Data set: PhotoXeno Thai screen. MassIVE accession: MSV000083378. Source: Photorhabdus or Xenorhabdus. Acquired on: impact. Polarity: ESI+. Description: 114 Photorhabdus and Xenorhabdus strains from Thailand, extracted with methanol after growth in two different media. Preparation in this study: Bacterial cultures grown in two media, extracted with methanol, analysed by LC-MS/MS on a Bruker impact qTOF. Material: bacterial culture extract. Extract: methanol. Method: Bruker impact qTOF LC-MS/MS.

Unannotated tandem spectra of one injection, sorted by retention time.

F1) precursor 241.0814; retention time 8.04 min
105.069 0.379
115.053 0.430
152.062 1.000
153.069 0.453
154.074 0.346
157.064 0.361
165.070 0.809
167.084 0.860
178.077 0.481
239.094 0.491

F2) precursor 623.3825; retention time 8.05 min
102.066 0.655
117.090 0.133
124.080 0.621
133.085 1.000
144.076 0.166
146.093 0.276
155.099 0.173
166.090 0.155
168.107 0.133
177.112 0.389

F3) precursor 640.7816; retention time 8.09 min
102.066 0.707
117.090 0.147
124.080 0.618
133.085 1.000
144.076 0.174
146.093 0.268
155.099 0.141
166.090 0.143
177.112 0.347
221.138 0.128

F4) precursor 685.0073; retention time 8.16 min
102.066 0.436
117.089 0.178
124.079 0.476
133.085 1.000
146.093 0.313
155.100 0.171
177.113 0.341
221.138 0.101
353.063 0.114
683.139 0.121

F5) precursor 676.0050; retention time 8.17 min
102.066 0.414
117.091 0.183
124.079 0.392
133.085 1.000
146.093 0.268
155.099 0.410
168.108 0.300
177.112 0.547
199.124 0.169
221.138 0.342

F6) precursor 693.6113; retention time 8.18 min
102.066 0.686
124.080 0.725
131.070 0.153
133.086 1.000
144.076 0.161
146.094 0.341
155.098 0.288
166.089 0.218
177.112 0.365
221.140 0.159

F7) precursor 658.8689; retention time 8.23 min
102.066 0.387
117.091 0.208
124.080 0.441
133.085 1.000
146.093 0.349
155.099 0.274
168.107 0.175
177.112 0.635
199.125 0.240
221.138 0.327

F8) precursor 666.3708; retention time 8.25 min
102.066 0.405
117.090 0.195
124.080 0.441
133.085 1.000
146.093 0.337
155.099 0.279
166.090 0.197
168.107 0.248
177.112 0.767
221.139 0.358

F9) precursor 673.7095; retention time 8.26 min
102.066 0.363
117.090 0.268
124.080 0.488
133.085 1.000
144.076 0.206
146.093 0.385
155.099 0.251
168.107 0.198
177.112 0.691
221.138 0.275

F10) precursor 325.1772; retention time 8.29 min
103.053 0.044
115.054 0.059
117.069 0.483
118.072 0.051
120.080 1.000
121.083 0.074
131.083 0.038
149.060 0.035
166.086 0.284
325.181 0.604

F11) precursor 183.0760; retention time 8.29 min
115.053 0.820
128.061 0.837
129.069 0.439
152.062 0.411
153.070 0.789
154.077 0.392
155.060 0.308
155.085 1.000
165.070 0.691
183.079 0.351

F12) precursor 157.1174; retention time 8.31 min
115.053 0.427
127.055 0.233
128.061 1.000
129.068 0.447
141.070 0.133
152.061 0.192
153.068 0.568
154.076 0.227
155.060 0.263
155.085 0.307

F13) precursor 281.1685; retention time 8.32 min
105.032 0.109
191.085 0.584
192.093 0.874
193.097 0.157
202.078 0.179
203.085 0.263
205.100 0.169
219.079 0.103
220.088 1.000
221.092 0.165

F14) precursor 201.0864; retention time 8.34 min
115.053 1.000
116.060 0.171
117.069 0.383
128.061 0.719
129.069 0.453
153.069 0.569
154.076 0.258
155.060 0.277
155.085 0.833
165.070 0.257

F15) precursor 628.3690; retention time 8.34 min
102.066 0.706
117.090 0.151
124.080 0.635
133.085 1.000
144.077 0.225
146.093 0.277
155.086 0.236
166.090 0.174
177.112 0.383
183.080 0.275

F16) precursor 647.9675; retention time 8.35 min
102.066 0.692
117.090 0.139
124.080 0.489
133.085 1.000
144.076 0.248
146.093 0.285
155.098 0.129
166.090 0.200
177.112 0.363
188.103 0.124

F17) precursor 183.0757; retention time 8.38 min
115.053 0.872
127.053 0.256
128.061 0.673
129.069 0.437
152.061 0.325
153.069 0.952
154.076 0.415
155.060 0.356
155.085 0.993
165.070 1.000

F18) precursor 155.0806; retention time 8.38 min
102.045 0.069
105.044 0.079
115.053 0.648
126.045 0.105
127.053 0.451
128.061 1.000
129.068 0.410
145.065 0.063
152.061 0.520
153.069 0.967

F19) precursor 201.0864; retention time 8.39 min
115.053 0.923
117.069 0.427
128.061 0.643
129.069 0.486
141.069 0.176
153.069 0.571
154.076 0.275
155.060 0.257
155.085 1.000
165.070 0.267

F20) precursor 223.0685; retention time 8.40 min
107.049 0.220
115.053 0.229
128.061 0.338
141.069 0.531
155.085 0.318
167.087 0.308
178.080 0.207
181.098 0.318
191.087 1.000
192.090 0.275

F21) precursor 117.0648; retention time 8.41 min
96.080 0.112
110.959 0.104
114.128 0.058
115.054 1.000

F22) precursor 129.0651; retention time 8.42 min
98.097 0.185
102.043 0.556
103.054 0.648
105.044 0.228
105.070 0.247
106.045 0.111
112.958 0.111
126.045 0.469
127.052 1.000
129.066 0.876

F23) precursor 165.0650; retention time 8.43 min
115.054 0.664
116.058 0.527
121.074 0.534
128.061 0.870
129.070 0.512
139.053 1.000
142.073 0.420
151.057 0.374
152.061 0.496
153.067 0.618

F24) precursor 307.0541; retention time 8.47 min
106.064 0.237
118.065 0.495
119.070 0.053
135.091 1.000
136.094 0.081
136.974 0.096
155.083 0.045
199.181 0.103
203.154 0.090
248.175 0.096

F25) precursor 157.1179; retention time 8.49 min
115.053 1.000
116.060 0.162
116.976 0.125
127.055 0.262
128.062 0.685
128.950 0.169
129.069 0.428
153.068 0.475
155.060 0.197
155.084 0.356

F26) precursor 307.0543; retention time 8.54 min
106.064 0.311
118.065 0.297
120.079 0.091
135.091 1.000
136.094 0.103
136.974 0.200
152.943 0.090
199.179 0.129
209.117 0.118
248.174 0.144

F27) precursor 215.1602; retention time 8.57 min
95.085 0.267
98.059 0.325
109.102 0.209
114.090 0.238
134.954 0.315
165.069 0.257
170.033 0.267
173.018 0.199
190.077 0.209
191.085 1.000

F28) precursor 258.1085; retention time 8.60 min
111.043 0.134
115.053 0.251
117.069 0.643
128.061 0.109
129.069 0.216
157.064 0.110
226.086 0.293
227.089 0.163
254.081 1.000
255.084 0.479

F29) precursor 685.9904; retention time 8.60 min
102.066 0.392
117.090 0.200
124.080 0.457
133.085 1.000
144.076 0.205
146.093 0.371
155.099 0.249
166.090 0.203
177.112 0.584
221.138 0.278

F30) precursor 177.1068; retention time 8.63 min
101.001 0.331
103.053 0.164
115.054 0.523
117.069 0.401
127.051 0.173
128.062 1.000
129.069 0.281
135.091 0.208
136.975 0.155
155.062 0.161

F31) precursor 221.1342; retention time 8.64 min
102.929 0.155
121.028 0.122
134.956 0.363
141.070 0.122
164.094 0.137
189.074 0.205
190.077 0.152
191.086 1.000
192.093 0.303
193.098 0.179

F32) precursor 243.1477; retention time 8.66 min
98.058 0.605
105.067 0.524
120.079 0.830
153.068 0.347
153.894 0.381
154.073 0.633
192.091 0.333
212.080 0.592
239.093 0.497
240.101 1.000

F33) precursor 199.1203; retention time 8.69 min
98.059 0.520
115.054 0.515
124.110 0.386
128.061 0.544
129.069 0.525
154.072 1.000
155.060 0.337
155.087 0.530
169.133 0.421
197.128 0.391

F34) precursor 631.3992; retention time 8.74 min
102.066 0.612
117.090 0.178
124.080 0.458
133.085 1.000
144.076 0.247
146.093 0.217
155.098 0.113
166.090 0.193
177.112 0.393
327.196 0.304

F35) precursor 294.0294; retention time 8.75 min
115.054 0.415
190.085 1.000
191.085 0.259
192.092 0.406
205.109 0.625
213.091 0.589
219.080 0.290
266.121 0.397
280.133 0.330
281.141 0.402

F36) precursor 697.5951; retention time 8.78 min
99.079 0.283
102.067 0.284
124.079 0.517
133.085 1.000
146.094 0.364
157.122 0.374
168.106 0.285
177.112 0.609
199.125 0.300
697.597 0.458

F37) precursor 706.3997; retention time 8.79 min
99.079 0.267
102.066 0.211
117.090 0.203
124.079 0.352
133.085 1.000
146.093 0.384
155.098 0.231
157.122 0.186
177.113 0.821
255.138 0.249

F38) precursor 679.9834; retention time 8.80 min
99.079 0.358
102.066 0.399
124.080 0.446
133.085 1.000
144.076 0.351
146.093 0.483
155.099 0.483
166.090 0.391
177.112 0.645
255.138 0.450

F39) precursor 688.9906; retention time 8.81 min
99.079 0.236
102.066 0.727
124.080 0.535
133.086 1.000
144.076 0.319
146.093 0.248
177.113 0.457
188.102 0.295
213.093 0.250
255.138 0.310

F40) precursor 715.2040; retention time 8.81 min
99.079 0.158
102.066 0.276
124.080 0.456
133.085 1.000
146.092 0.162
155.098 0.176
166.091 0.212
177.112 0.359
188.103 0.144
221.137 0.156

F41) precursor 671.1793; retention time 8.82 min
102.067 0.328
124.080 0.461
133.085 1.000
146.093 0.586
155.098 0.414
157.124 0.307
166.090 0.292
177.111 0.605
221.138 0.707
255.139 0.456

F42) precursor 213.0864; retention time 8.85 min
103.053 0.323
107.048 1.000
128.061 0.145
135.043 0.419
152.062 0.576
165.070 0.703
166.076 0.216
167.085 0.222
176.062 0.169
177.069 0.143

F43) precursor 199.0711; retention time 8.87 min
98.059 0.455
117.068 0.705
124.112 0.350
128.060 0.382
151.054 0.373
152.060 1.000
153.069 0.482
154.073 0.345
155.084 0.609
181.065 0.336

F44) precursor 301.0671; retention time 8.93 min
134.956 0.127
212.047 0.238
240.042 0.248
243.028 0.100
256.034 0.119
257.041 0.160
268.036 0.432
286.047 1.000
287.050 0.122
301.070 0.135

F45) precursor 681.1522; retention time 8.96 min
102.066 0.627
117.090 0.375
124.080 0.675
133.085 1.000
144.076 0.177
146.093 0.312
166.090 0.257
177.112 0.534
188.103 0.166
367.078 0.218

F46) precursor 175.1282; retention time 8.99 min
96.995 0.150
101.001 0.338
105.067 0.169
110.016 0.183
115.053 0.671
117.070 0.859
126.044 0.150
128.061 1.000
155.060 0.329
157.066 0.155

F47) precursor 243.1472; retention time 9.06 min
96.022 0.167
98.059 0.178
98.974 0.307
99.000 0.162
105.071 0.271
107.084 1.000
109.064 0.156
119.084 0.244
135.080 0.326
240.102 0.280

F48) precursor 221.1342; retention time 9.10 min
96.938 0.126
103.050 0.147
115.054 0.206
118.038 0.101
119.019 0.138
134.955 0.420
153.923 0.123
162.035 0.101
191.085 1.000
192.090 0.411

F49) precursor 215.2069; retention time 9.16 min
98.061 0.508
107.048 0.326
134.957 0.371
141.069 0.386
145.960 0.326
158.191 0.720
165.071 0.371
178.945 0.409
191.087 1.000
192.091 0.644

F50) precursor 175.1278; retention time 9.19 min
101.001 0.624
101.950 0.247
101.961 0.165
115.053 0.536
117.069 0.752
120.087 0.175
120.939 0.160
128.061 1.000
129.070 0.557
137.929 0.180

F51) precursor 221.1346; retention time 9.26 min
118.071 0.186
132.080 0.206
134.955 0.676
136.955 0.186
147.014 0.250
191.084 1.000
192.090 0.417
193.096 0.245
205.102 0.177
219.077 0.206

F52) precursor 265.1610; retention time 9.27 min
103.054 0.115
107.048 0.714
135.043 0.811
152.063 0.153
165.071 0.124
167.086 0.211
177.070 0.126
195.081 0.149
213.091 1.000
214.095 0.126

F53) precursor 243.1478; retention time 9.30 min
95.048 0.297
95.085 0.709
105.069 0.358
109.100 0.333
120.082 1.000
121.029 0.260
137.095 0.297
153.893 0.279
154.074 0.612
240.103 0.630

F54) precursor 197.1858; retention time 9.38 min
98.060 0.939
107.048 1.000
115.053 0.333
117.068 0.585
117.933 0.347
124.110 0.775
135.043 0.619
149.106 0.340
154.072 0.435
165.109 0.476

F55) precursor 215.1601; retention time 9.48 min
96.994 0.168
98.061 0.212
120.989 0.188
134.957 0.269
134.979 0.178
154.074 0.582
157.080 0.192
165.072 0.399
191.085 1.000
192.093 0.221

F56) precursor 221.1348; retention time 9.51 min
100.912 0.204
100.987 0.263
134.955 1.000
134.984 0.226
147.062 0.210
163.033 0.210
189.068 0.210
190.079 0.253
191.087 0.828
192.093 0.419

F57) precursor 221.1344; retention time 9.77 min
101.950 0.135
105.901 0.156
118.923 0.177
134.955 0.270
164.943 0.159
189.070 0.211
190.075 0.190
191.085 1.000
192.090 0.367
193.092 0.138

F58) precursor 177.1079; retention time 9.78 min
99.933 0.232
101.002 0.464
101.949 0.285
115.054 0.781
117.069 0.702
120.957 0.225
128.061 1.000
134.083 0.252
134.958 0.298
155.057 0.344

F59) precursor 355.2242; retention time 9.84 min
102.054 0.098
131.046 0.122
170.913 0.115
220.090 0.176
271.162 0.108
282.279 0.922
283.281 0.339
289.279 0.102
316.086 0.092
355.227 1.000

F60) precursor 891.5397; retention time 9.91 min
117.090 0.189
133.085 0.537
177.112 0.244
299.258 0.600
311.258 0.509
422.267 0.232
434.266 0.212
440.277 1.000
452.277 0.859
453.282 0.209

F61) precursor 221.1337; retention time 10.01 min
115.053 0.276
134.955 0.321
146.059 0.332
152.966 0.282
162.948 0.271
165.071 0.458
167.004 0.204
190.075 0.304
191.085 1.000
203.085 0.238

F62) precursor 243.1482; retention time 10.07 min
98.059 0.408
105.069 0.624
120.079 1.000
153.026 0.280
153.065 0.357
154.073 0.809
165.071 0.242
168.996 0.229
171.905 0.248
240.102 0.369

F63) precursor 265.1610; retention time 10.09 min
97.967 0.130
98.984 1.000
121.082 0.099
136.929 0.173
146.029 0.099
152.070 0.130
165.941 0.084
183.955 0.087
191.084 0.137
192.088 0.214

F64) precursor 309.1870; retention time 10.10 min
109.099 0.207
115.082 0.165
136.973 1.000
142.939 0.162
152.945 0.297
154.984 0.244
194.078 0.184
229.227 0.312
281.128 0.252
281.173 0.192

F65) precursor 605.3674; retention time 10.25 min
102.066 0.678
117.090 0.257
124.079 0.563
133.085 1.000
144.076 0.173
146.093 0.291
155.098 0.170
166.090 0.136
177.112 0.374
221.138 0.101

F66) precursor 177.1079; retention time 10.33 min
101.003 1.000
101.945 0.202
103.051 0.208
105.066 0.220
106.999 0.197
107.061 0.306
115.053 0.480
117.069 0.572
128.060 0.890
155.058 0.260

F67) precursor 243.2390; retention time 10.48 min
97.968 0.078
98.058 0.168
103.054 0.078
105.070 0.170
112.113 0.090
120.079 0.521
130.999 0.076
154.072 0.146
186.221 1.000
187.227 0.111

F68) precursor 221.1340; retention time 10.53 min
105.071 0.403
116.056 0.221
134.957 0.292
141.979 0.208
142.043 0.227
146.058 0.409
189.073 0.273
191.086 1.000
191.135 0.221
192.090 0.448

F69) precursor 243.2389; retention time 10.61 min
97.098 0.057
105.068 0.092
120.080 0.230
153.069 0.053
168.059 0.067
186.222 1.000
187.226 0.083
192.094 0.048
200.240 0.098
240.102 0.058

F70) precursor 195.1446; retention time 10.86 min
98.060 0.889
100.075 0.292
107.050 0.278
117.070 0.326
120.079 0.403
122.096 0.528
135.045 0.451
154.074 0.361
163.090 0.417
164.107 1.000

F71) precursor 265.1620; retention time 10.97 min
95.085 0.112
115.052 0.139
117.070 1.000
118.072 0.316
130.071 0.105
131.085 0.529
132.089 0.171
141.070 0.098
143.085 0.236
183.116 0.104

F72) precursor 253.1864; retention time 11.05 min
95.082 0.089
103.049 0.089
128.104 0.083
135.101 0.069
149.043 0.071
153.929 0.069
165.068 0.080
170.060 0.069
200.237 1.000
239.096 0.067

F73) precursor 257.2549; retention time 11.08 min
101.948 0.133
107.049 0.035
117.066 0.037
167.072 0.068
168.079 0.032
177.070 0.052
200.237 0.546
201.242 0.103
202.032 0.037
257.258 1.000

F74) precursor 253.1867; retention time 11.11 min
107.048 0.264
117.957 0.248
135.041 0.529
137.094 0.240
143.956 0.231
153.957 0.240
170.919 0.289
179.968 0.215
200.238 1.000
204.098 0.215

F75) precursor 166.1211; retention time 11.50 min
109.075 0.285
110.081 0.236
113.070 0.195
115.054 0.211
116.982 0.268
120.078 0.228
128.063 0.252
137.949 0.236
146.948 0.236
152.062 1.000

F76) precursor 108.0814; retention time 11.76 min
99.215 1.000

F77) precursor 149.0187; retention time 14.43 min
96.052 0.202
103.055 0.323
105.055 0.141
106.064 0.212
108.069 0.141
121.029 1.000
122.042 0.136
123.090 0.192
134.095 0.247
149.022 0.500

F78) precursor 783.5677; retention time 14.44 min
133.085 0.035
301.140 0.035
393.297 1.000
394.301 0.205
395.303 0.031
413.266 0.511
414.270 0.122
